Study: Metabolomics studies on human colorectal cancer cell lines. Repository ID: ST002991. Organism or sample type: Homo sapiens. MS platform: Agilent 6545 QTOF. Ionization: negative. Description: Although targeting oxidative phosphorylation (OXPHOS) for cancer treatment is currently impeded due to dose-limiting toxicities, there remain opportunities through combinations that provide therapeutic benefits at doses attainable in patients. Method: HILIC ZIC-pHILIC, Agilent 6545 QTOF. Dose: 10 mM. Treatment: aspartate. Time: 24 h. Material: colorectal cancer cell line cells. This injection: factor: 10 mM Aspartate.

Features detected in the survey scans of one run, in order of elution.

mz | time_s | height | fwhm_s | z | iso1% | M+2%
189.032 | 983 | 5.0e3 | 26 | - | - | -
101.037 | 983 | 3.9e3 | 52 | - | - | -
607.141 | 983 | 2.7e3 | 11 | - | - | -
242.073 | 983 | 8.3e3 | 31 | - | - | -
216.036 | 983 | 4.1e3 | 14 | - | - | -
585.160 | 983 | 3.7e3 | 11 | - | - | -
231.004 | 983 | 3.6e3 | 39 | - | - | -
267.159 | 983 | 2.8e3 | 51 | - | - | -
374.093 | 983 | 2.8e3 | 24 | - | - | -
458.179 | 984 | 1.1e4 | 12 | 1 | 30 | -
352.098 | 984 | 1.0e4 | 29 | - | - | -
326.033 | 984 | 5.5e3 | 43 | - | - | -
60.010 | 984 | 5.0e3 | 22 | - | - | -
359.120 | 984 | 3.7e3 | 10 | - | - | -
282.055 | 984 | 3.3e3 | 14 | - | - | -
60.019 | 984 | 3.2e3 | 36 | - | - | -
231.098 | 985 | 9.7e3 | 11 | - | - | -
103.999 | 985 | 6.2e3 | 101 | - | - | -
458.202 | 985 | 5.5e3 | 15 | - | - | -
372.021 | 985 | 4.6e3 | 15 | - | - | -
563.178 | 985 | 3.8e3 | 12 | - | - | -
472.156 | 985 | 3.6e3 | 12 | - | - | -
104.011 | 985 | 3.1e3 | 30 | - | - | -
372.045 | 985 | 2.7e3 | 18 | - | - | -
240.160 | 985 | 2.4e3 | 15 | - | - | -
350.040 | 985 | 1.2e4 | 23 | 1 | 15 | -
350.061 | 985 | 5.7e3 | 12 | - | - | -
477.731 | 985 | 3.2e3 | 36 | - | - | -
236.077 | 985 | 3.0e3 | 26 | - | - | -
238.127 | 985 | 3.0e3 | 27 | - | - | -
259.056 | 986 | 3.4e3 | 22 | - | - | -
284.032 | 986 | 3.0e3 | 31 | - | - | -
491.080 | 986 | 2.5e3 | 11 | - | - | -
417.186 | 987 | 6.9e3 | 30 | - | - | -
360.009 | 987 | 4.7e3 | 15 | - | - | -
463.091 | 987 | 3.9e3 | 22 | - | - | -
701.087 | 987 | 3.5e3 | 18 | - | - | -
360.032 | 987 | 3.0e3 | 20 | - | - | -
438.982 | 987 | 2.9e3 | 20 | - | - | -
311.188 | 987 | 2.7e3 | 19 | - | - | -
469.098 | 987 | 2.4e3 | 7 | - | - | -
333.057 | 987 | 2.3e3 | 32 | - | - | -
283.048 | 987 | 9.3e3 | 32 | - | - | -
361.028 | 987 | 7.8e3 | 24 | - | - | -
237.143 | 987 | 7.2e3 | 27 | - | - | -
282.034 | 987 | 5.0e3 | 12 | - | - | -
170.046 | 987 | 4.8e3 | 19 | - | - | -
1030.148 | 987 | 3.2e3 | 14 | 1 | 42 | -
129.055 | 987 | 3.0e3 | 28 | - | - | -
265.018 | 987 | 2.7e3 | 14 | - | - | -
417.209 | 988 | 3.6e3 | 9 | - | - | -
252.034 | 988 | 3.0e3 | 8 | - | - | -
170.061 | 988 | 2.6e3 | 20 | - | - | -
314.062 | 988 | 2.5e3 | 12 | - | - | -
302.120 | 988 | 2.4e3 | 10 | - | - | -
325.204 | 988 | 2.3e3 | 16 | - | - | -
252.014 | 989 | 5.9e3 | 18 | - | - | -
302.098 | 989 | 5.1e3 | 11 | - | - | -
208.028 | 989 | 3.3e3 | 16 | - | - | -
658.154 | 989 | 3.2e3 | 7 | - | - | -
445.081 | 989 | 3.2e3 | 22 | - | - | -
116.035 | 989 | 3.1e3 | 10 | - | - | -
95.952 | 989 | 2.9e3 | 16 | - | - | -
373.104 | 989 | 2.8e3 | 39 | - | - | -
695.077 | 989 | 2.6e3 | 18 | - | - | -
517.066 | 989 | 2.4e3 | 28 | - | - | -
305.101 | 989 | 7.8e3 | 10 | - | - | -
144.066 | 989 | 7.2e3 | 20 | - | - | -
435.104 | 989 | 7.0e3 | 18 | - | - | -
547.167 | 989 | 6.5e3 | 24 | - | - | -
1008.167 | 989 | 4.4e3 | 16 | 1 | 43 | -
547.194 | 989 | 3.4e3 | 24 | - | - | -
673.095 | 989 | 2.9e3 | 16 | - | - | -
508.116 | 989 | 2.5e3 | 22 | - | - | -
342.025 | 990 | 4.0e3 | 20 | - | - | -
322.089 | 990 | 2.5e3 | 22 | - | - | -
231.081 | 991 | 9.8e3 | 9 | - | - | -
986.185 | 991 | 6.6e3 | 15 | 1 | 47 | 32
344.038 | 991 | 4.6e3 | 19 | - | - | -
199.072 | 991 | 3.5e3 | 21 | - | - | -
342.047 | 991 | 2.5e3 | 20 | - | - | -
353.100 | 991 | 2.5e3 | 15 | - | - | -
288.084 | 991 | 1.1e4 | 20 | - | - | -
242.097 | 991 | 4.0e3 | 20 | - | - | -
309.038 | 991 | 3.5e3 | 16 | - | - | -
112.041 | 991 | 3.2e3 | 11 | - | - | -
366.041 | 991 | 2.9e3 | 17 | - | - | -
681.103 | 991 | 2.7e3 | 18 | - | - | -
189.059 | 992 | 1.1e4 | 20 | - | - | -
189.076 | 992 | 6.5e3 | 20 | - | - | -
153.067 | 992 | 5.1e3 | 20 | - | - | -
188.035 | 992 | 4.1e3 | 17 | - | - | -
529.044 | 992 | 3.4e3 | 19 | - | - | -
153.082 | 992 | 2.8e3 | 22 | - | - | -
321.107 | 993 | 7.2e3 | 9 | - | - | -
171.077 | 993 | 3.5e3 | 20 | - | - | -
152.535 | 993 | 2.8e3 | 18 | - | - | -
190.060 | 993 | 2.6e3 | 10 | - | - | -
160.007 | 993 | 1.1e4 | 19 | - | - | -
243.061 | 993 | 4.6e3 | 21 | - | - | -
488.026 | 993 | 3.8e3 | 17 | - | - | -
155.098 | 993 | 3.6e3 | 20 | - | - | -
243.081 | 993 | 3.4e3 | 20 | - | - | -
197.073 | 993 | 3.3e3 | 20 | - | - | -
310.120 | 993 | 2.7e3 | 18 | - | - | -
155.082 | 994 | 6.7e3 | 19 | - | - | -
197.056 | 994 | 6.0e3 | 20 | - | - | -
258.940 | 994 | 3.4e3 | 27 | - | - | -
651.112 | 994 | 3.3e3 | 18 | - | - | -
302.044 | 994 | 3.2e3 | 20 | - | - | -
611.141 | 994 | 3.0e3 | 14 | - | - | -
295.024 | 994 | 3.0e3 | 17 | - | - | -
942.222 | 995 | 6.5e3 | 13 | 1 | 45 | 29
127.051 | 995 | 5.5e3 | 21 | - | - | -
198.088 | 995 | 4.8e3 | 18 | - | - | -
310.078 | 995 | 4.6e3 | 19 | - | - | -
210.106 | 995 | 4.0e3 | 20 | - | - | -
659.151 | 995 | 3.3e3 | 9 | - | - | -
199.089 | 995 | 2.9e3 | 14 | - | - | -
87.068 | 995 | 2.4e3 | 20 | - | - | -
964.203 | 995 | 9.4e3 | 14 | 1 | 43 | 27
254.097 | 995 | 8.0e3 | 19 | - | - | -
160.023 | 995 | 6.1e3 | 20 | - | - | -
141.067 | 995 | 5.3e3 | 18 | - | - | -
185.057 | 995 | 4.4e3 | 19 | - | - | -
282.034 | 995 | 4.3e3 | 38 | - | - | -
289.068 | 995 | 4.0e3 | 18 | - | - | -
210.088 | 996 | 9.3e3 | 19 | - | - | -
262.087 | 996 | 7.7e3 | 18 | - | - | -
494.124 | 996 | 4.7e3 | 14 | 1 | 33 | -
198.105 | 996 | 3.0e3 | 18 | - | - | -
328.904 | 996 | 2.9e3 | 30 | - | - | -
293.175 | 996 | 2.7e3 | 20 | - | - | -
141.081 | 996 | 2.5e3 | 20 | - | - | -
261.072 | 997 | 9.2e3 | 17 | - | - | -
228.116 | 997 | 8.6e3 | 18 | - | - | -
261.091 | 997 | 5.9e3 | 18 | - | - | -
87.057 | 997 | 4.7e3 | 18 | - | - | -
216.099 | 997 | 4.0e3 | 20 | - | - | -
86.025 | 997 | 4.0e3 | 22 | - | - | -
410.049 | 997 | 3.1e3 | 20 | - | - | -
226.082 | 997 | 3.0e3 | 19 | - | - | -
481.108 | 997 | 2.4e3 | 19 | - | - | -
99.057 | 997 | 7.4e3 | 20 | - | - | -
99.069 | 997 | 3.3e3 | 22 | - | - | -
282.055 | 997 | 2.8e3 | 21 | - | - | -
184.125 | 997 | 2.6e3 | 19 | - | - | -
184.109 | 998 | 5.0e3 | 17 | - | - | -
181.061 | 998 | 3.4e3 | 21 | - | - | -
255.081 | 998 | 2.8e3 | 14 | - | - | -
229.101 | 998 | 2.8e3 | 22 | - | - | -
171.000 | 999 | 2.9e3 | 4 | - | - | -
177.050 | 999 | 5.4e3 | 17 | - | - | -
145.076 | 999 | 3.8e3 | 3 | - | - | -
123.056 | 999 | 2.5e3 | 18 | - | - | -
130.062 | 1000 | 8.0e3 | 22 | - | - | -
205.052 | 1000 | 4.6e3 | 30 | - | - | -
112.041 | 1000 | 2.8e3 | 3 | - | - | -
162.039 | 1001 | 1.1e4 | 14 | - | - | -
344.034 | 1001 | 2.7e3 | 8 | - | - | -
206.013 | 1001 | 7.8e3 | 11 | - | - | -
796.222 | 1001 | 6.9e3 | 9 | 1 | 45 | 20
468.126 | 1001 | 5.3e3 | 13 | - | - | -
840.186 | 1001 | 4.8e3 | 8 | 1 | 30 | -
796.255 | 1001 | 3.8e3 | 6 | - | - | -
204.053 | 1001 | 3.7e3 | 17 | - | - | -
862.168 | 1001 | 3.4e3 | 8 | - | - | -
417.210 | 1001 | 3.0e3 | 14 | - | - | -
468.152 | 1001 | 2.9e3 | 11 | - | - | -
111.001 | 1001 | 2.9e3 | 40 | - | - | -
204.069 | 1001 | 2.4e3 | 13 | - | - | -
483.731 | 1001 | 2.3e3 | 15 | - | - | -
818.204 | 1002 | 6.7e3 | 9 | 1 | 35 | 21
206.030 | 1002 | 3.5e3 | 15 | - | - | -
382.099 | 1002 | 2.4e3 | 13 | - | - | -
444.972 | 1003 | 5.2e3 | 223 | - | - | -
310.124 | 1003 | 3.7e3 | 14 | - | - | -
489.141 | 1003 | 9.2e3 | 12 | 1 | 21 | -
369.110 | 1003 | 5.6e3 | 29 | - | - | -
295.092 | 1003 | 4.0e3 | 11 | - | - | -
1001.269 | 1003 | 2.4e3 | 8 | - | - | -
418.098 | 1004 | 4.8e3 | 4 | - | - | -
262.085 | 1004 | 4.3e3 | 4 | - | - | -
373.086 | 1004 | 3.1e3 | 5 | - | - | -
110.985 | 1004 | 2.7e3 | 14 | - | - | -
195.068 | 1004 | 2.4e3 | 22 | - | - | -
265.082 | 1005 | 9.9e3 | 20 | 1 | 23 | -
511.122 | 1005 | 8.4e3 | 12 | - | - | -
130.076 | 1005 | 3.7e3 | 11 | - | - | -
694.189 | 1006 | 4.5e3 | 7 | 1 | 28 | -
533.103 | 1006 | 3.5e3 | 11 | - | - | -
195.051 | 1006 | 4.2e3 | 13 | - | - | -
511.146 | 1006 | 4.0e3 | 5 | - | - | -
175.024 | 1006 | 3.7e3 | 15 | - | - | -
189.033 | 1006 | 3.6e3 | 6 | - | - | -
313.127 | 1006 | 2.7e3 | 7 | - | - | -
265.101 | 1007 | 5.0e3 | 22 | - | - | -
86.011 | 1008 | 3.4e3 | 13 | - | - | -
416.111 | 1008 | 3.0e3 | 11 | - | - | -
154.061 | 1008 | 2.9e3 | 13 | - | - | -
280.055 | 1009 | 3.5e3 | 11 | - | - | -
449.105 | 1009 | 2.9e3 | 11 | - | - | -
244.031 | 1009 | 2.8e3 | 7 | - | - | -
280.035 | 1010 | 6.5e3 | 13 | - | - | -
61.003 | 1010 | 4.2e3 | 19 | - | - | -
444.994 | 1010 | 2.6e3 | 16 | - | - | -
174.948 | 1010 | 6.9e3 | 16 | - | - | -
174.963 | 1010 | 4.1e3 | 10 | - | - | -
427.123 | 1010 | 2.6e3 | 14 | - | - | -
118.951 | 1011 | 3.7e3 | 15 | - | - | -
152.027 | 1012 | 3.8e3 | 18 | - | - | -
548.188 | 1012 | 3.3e3 | 9 | - | - | -
136.961 | 1012 | 2.5e3 | 16 | - | - | -
534.157 | 1012 | 4.4e3 | 9 | - | - | -
219.051 | 1012 | 3.2e3 | 24 | - | - | -
123.993 | 1013 | 1.1e4 | 19 | - | - | -
122.998 | 1013 | 1.1e4 | 18 | - | - | -
60.994 | 1013 | 8.7e3 | 16 | - | - | -
327.112 | 1013 | 5.4e3 | 24 | - | - | -
351.093 | 1014 | 6.7e3 | 14 | - | - | -
180.951 | 1014 | 4.4e3 | 18 | - | - | -
695.240 | 1014 | 3.2e3 | 11 | - | - | -
864.274 | 1014 | 3.8e3 | 10 | - | - | -
327.132 | 1014 | 2.8e3 | 23 | - | - | -
152.012 | 1015 | 7.2e3 | 19 | - | - | -
531.154 | 1015 | 2.7e3 | 14 | - | - | -
177.056 | 1016 | 9.8e3 | 20 | - | - | -
167.051 | 1016 | 8.9e3 | 12 | - | - | -
231.002 | 1016 | 2.7e3 | 8 | - | - | -
85.030 | 1016 | 8.3e3 | 57 | - | - | -
258.941 | 1016 | 2.4e3 | 7 | - | - | -
681.212 | 1017 | 8.2e3 | 10 | - | - | -
494.992 | 1017 | 2.5e3 | 28 | - | - | -
1033.308 | 1018 | 2.8e3 | 11 | 1 | 49 | -
659.228 | 1018 | 2.6e3 | 11 | - | - | -
300.048 | 1018 | 1.2e4 | 19 | - | - | -
329.113 | 1018 | 9.5e3 | 15 | 1 | 18 | -
300.069 | 1018 | 5.8e3 | 18 | - | - | -
850.244 | 1018 | 5.6e3 | 9 | 1 | 33 | -
872.227 | 1018 | 4.2e3 | 11 | 1 | 46 | -
703.191 | 1018 | 3.9e3 | 12 | 1 | 29 | -
129.052 | 1019 | 7.1e3 | 23 | - | - | -
328.127 | 1019 | 3.7e3 | 14 | - | - | -
111.001 | 1019 | 2.4e3 | 20 | - | - | -
293.119 | 1020 | 8.1e3 | 14 | - | - | -
316.083 | 1020 | 5.9e3 | 15 | 1 | 23 | -
498.145 | 1020 | 5.0e3 | 12 | - | - | -
231.005 | 1020 | 2.6e3 | 18 | - | - | -
120.053 | 1020 | 3.3e3 | 4 | - | - | -
154.028 | 1020 | 2.7e3 | 7 | - | - | -
80.966 | 1020 | 2.5e3 | 32 | - | - | -
520.127 | 1021 | 7.9e3 | 14 | 1 | 27 | -
667.179 | 1021 | 4.7e3 | 11 | 1 | 35 | -
520.152 | 1021 | 4.1e3 | 9 | - | - | -
519.142 | 1021 | 2.5e3 | 15 | - | - | -
689.162 | 1022 | 7.2e3 | 12 | 1 | 34 | -
1041.259 | 1022 | 2.7e3 | 8 | 1 | 37 | -
366.130 | 1022 | 9.6e3 | 14 | - | - | -
1067.043 | 1022 | 8.1e3 | 22 | 1 | 27 | -
191.055 | 1022 | 5.3e3 | 23 | - | - | -
100.040 | 1022 | 4.8e3 | 22 | - | - | -
175.043 | 1022 | 3.8e3 | 19 | - | - | -
326.035 | 1022 | 3.3e3 | 10 | - | - | -
191.072 | 1022 | 2.7e3 | 24 | - | - | -
100.053 | 1022 | 2.7e3 | 18 | - | - | -
338.065 | 1022 | 2.6e3 | 14 | - | - | -
131.034 | 1022 | 2.4e3 | 26 | - | - | -
498.168 | 1022 | 2.3e3 | 6 | - | - | -
711.145 | 1023 | 4.3e3 | 11 | - | - | -
307.099 | 1023 | 3.0e3 | 7 | - | - | -
880.179 | 1023 | 3.0e3 | 8 | 1 | 46 | -
542.109 | 1023 | 2.4e3 | 16 | - | - | -
326.052 | 1023 | 2.4e3 | 9 | - | - | -
506.095 | 1024 | 4.3e3 | 9 | - | - | -
130.064 | 1024 | 3.8e3 | 16 | - | - | -
168.043 | 1025 | 1.1e4 | 25 | - | - | -
337.082 | 1025 | 1.0e4 | 11 | - | - | -
130.051 | 1025 | 7.7e3 | 17 | - | - | -
85.041 | 1025 | 4.9e3 | 41 | - | - | -
528.080 | 1026 | 7.4e3 | 9 | 1 | 24 | -
129.019 | 1026 | 6.8e3 | 26 | - | - | -
84.046 | 1026 | 3.3e3 | 20 | - | - | -
719.093 | 1026 | 2.9e3 | 10 | 1 | 39 | -
292.134 | 1026 | 4.0e3 | 14 | - | - | -
550.060 | 1026 | 3.5e3 | 11 | - | - | -
145.014 | 1026 | 3.0e3 | 18 | - | - | -
104.061 | 1026 | 2.5e3 | 23 | - | - | -
697.116 | 1026 | 2.4e3 | 10 | - | - | -
314.115 | 1027 | 8.4e3 | 16 | - | - | -
359.066 | 1027 | 6.5e3 | 14 | - | - | -
617.041 | 1027 | 4.8e3 | 11 | - | - | -
595.057 | 1027 | 3.6e3 | 11 | - | - | -
418.098 | 1027 | 3.4e3 | 18 | - | - | -
639.018 | 1027 | 2.8e3 | 14 | - | - | -
697.109 | 1027 | 2.8e3 | 10 | - | - | -
595.052 | 1028 | 3.4e3 | 14 | - | - | -
101.037 | 1028 | 2.8e3 | 14 | - | - | -
292.114 | 1029 | 7.1e3 | 15 | - | - | -
336.099 | 1029 | 4.3e3 | 9 | - | - | -
527.095 | 1029 | 3.6e3 | 9 | - | - | -
258.940 | 1029 | 2.9e3 | 17 | - | - | -
719.100 | 1029 | 2.5e3 | 11 | - | - | -
336.078 | 1029 | 7.4e3 | 12 | - | - | -
86.025 | 1029 | 3.8e3 | 25 | - | - | -
286.059 | 1029 | 2.4e3 | 21 | - | - | -
326.030 | 1030 | 3.8e3 | 12 | - | - | -
315.023 | 1031 | 4.8e3 | 9 | - | - | -
506.039 | 1031 | 2.7e3 | 9 | - | - | -
327.123 | 1031 | 2.3e3 | 5 | - | - | -
313.133 | 1031 | 3.8e3 | 8 | - | - | -
504.128 | 1031 | 3.2e3 | 11 | - | - | -
315.043 | 1031 | 3.1e3 | 3 | - | - | -
483.072 | 1031 | 3.1e3 | 10 | - | - | -
361.006 | 1032 | 6.2e3 | 19 | - | - | -
361.028 | 1032 | 3.3e3 | 20 | - | - | -
594.071 | 1032 | 2.5e3 | 11 | - | - | -
444.994 | 1032 | 2.4e3 | 14 | - | - | -
313.112 | 1033 | 7.0e3 | 15 | - | - | -
293.042 | 1033 | 7.0e3 | 9 | - | - | -
109.041 | 1033 | 6.5e3 | 18 | - | - | -
293.061 | 1033 | 4.0e3 | 10 | - | - | -
291.130 | 1033 | 3.5e3 | 11 | - | - | -
483.078 | 1033 | 2.5e3 | 7 | - | - | -
101.072 | 1033 | 9.0e3 | 16 | - | - | -
101.085 | 1033 | 4.6e3 | 16 | - | - | -
616.059 | 1033 | 2.9e3 | 21 | - | - | -
167.059 | 1034 | 8.2e3 | 14 | - | - | -
108.013 | 1034 | 4.4e3 | 20 | - | - | -
335.093 | 1034 | 3.0e3 | 11 | - | - | -
448.002 | 1035 | 7.0e3 | 18 | - | - | -
301.064 | 1035 | 5.9e3 | 10 | - | - | -
448.028 | 1035 | 3.6e3 | 16 | - | - | -
109.054 | 1035 | 3.3e3 | 18 | - | - | -
319.026 | 1035 | 3.2e3 | 13 | - | - | -
573.016 | 1035 | 3.1e3 | 16 | - | - | -
108.026 | 1035 | 3.0e3 | 16 | - | - | -
345.026 | 1035 | 2.8e3 | 7 | - | - | -
270.095 | 1035 | 2.7e3 | 11 | - | - | -
143.045 | 1035 | 2.4e3 | 20 | - | - | -
304.070 | 1035 | 7.7e3 | 11 | - | - | -
292.058 | 1035 | 7.4e3 | 10 | - | - | -
292.078 | 1035 | 3.6e3 | 11 | - | - | -
207.036 | 1035 | 2.9e3 | 13 | - | - | -
270.075 | 1036 | 4.4e3 | 11 | - | - | -
300.078 | 1037 | 5.6e3 | 9 | - | - | -
161.060 | 1037 | 4.6e3 | 20 | - | - | -
81.954 | 1037 | 3.1e3 | 14 | - | - | -
394.998 | 1037 | 3.1e3 | 50 | - | - | -
156.045 | 1037 | 2.8e3 | 21 | - | - | -
278.098 | 1037 | 2.5e3 | 13 | - | - | -
428.025 | 1038 | 4.5e3 | 23 | - | - | -
120.053 | 1038 | 4.0e3 | 16 | - | - | -
322.062 | 1038 | 2.9e3 | 10 | - | - | -
469.059 | 1038 | 2.3e3 | 11 | - | - | -
312.093 | 1039 | 6.8e3 | 14 | - | - | -
205.071 | 1039 | 4.8e3 | 20 | - | - | -
307.077 | 1039 | 3.3e3 | 5 | - | - | -
279.026 | 1039 | 1.1e4 | 20 | - | - | -
156.030 | 1039 | 5.9e3 | 18 | - | - | -
134.048 | 1039 | 5.1e3 | 21 | - | - | -
128.021 | 1039 | 2.6e3 | 8 | - | - | -
271.003 | 1040 | 6.6e3 | 16 | - | - | -
89.056 | 1040 | 4.4e3 | 17 | - | - | -
594.993 | 1040 | 3.8e3 | 17 | - | - | -
71.014 | 1041 | 1.1e4 | 23 | - | - | -
271.022 | 1041 | 3.3e3 | 20 | - | - | -
89.044 | 1041 | 9.3e3 | 17 | - | - | -
267.090 | 1041 | 4.1e3 | 20 | - | - | -
312.113 | 1041 | 3.4e3 | 14 | - | - | -
603.022 | 1041 | 3.0e3 | 11 | - | - | -
1046.009 | 1041 | 3.0e3 | 29 | 1 | 56 | -
114.033 | 1042 | 8.9e3 | 20 | - | - | -
267.071 | 1042 | 7.9e3 | 20 | - | - | -
331.007 | 1043 | 4.2e3 | 21 | - | - | -
456.026 | 1043 | 3.5e3 | 14 | - | - | -
301.007 | 1043 | 3.4e3 | 15 | - | - | -
309.030 | 1043 | 2.4e3 | 17 | - | - | -
287.068 | 1043 | 9.5e3 | 17 | - | - | -
279.044 | 1043 | 5.7e3 | 20 | - | - | -
1053.028 | 1043 | 4.9e3 | 17 | 1 | 35 | -
265.067 | 1044 | 4.0e3 | 12 | - | - | -
418.097 | 1044 | 3.6e3 | 11 | - | - | -
922.044 | 1044 | 2.8e3 | 14 | 1 | 37 | -
87.009 | 1044 | 2.6e3 | 25 | - | - | -
900.063 | 1045 | 2.7e3 | 15 | - | - | -
753.069 | 1045 | 7.5e3 | 16 | 1 | 31 | -
326.030 | 1045 | 4.2e3 | 14 | - | - | -
435.083 | 1046 | 5.1e3 | 16 | - | - | -
194.005 | 1046 | 3.3e3 | 20 | - | - | -
313.044 | 1046 | 3.2e3 | 15 | - | - | -
487.099 | 1047 | 7.0e3 | 17 | - | - | -
930.069 | 1047 | 3.4e3 | 14 | - | - | -
633.067 | 1047 | 2.6e3 | 16 | 1 | 64 | -
775.051 | 1047 | 8.2e3 | 16 | 1 | 26 | -
305.994 | 1048 | 3.2e3 | 15 | - | - | -
224.041 | 1049 | 6.7e3 | 11 | - | - | -
111.019 | 1049 | 3.2e3 | 21 | - | - | -
243.098 | 1049 | 2.7e3 | 17 | - | - | -
345.002 | 1049 | 2.6e3 | 36 | - | - | -
302.533 | 1050 | 5.2e3 | 16 | - | - | -
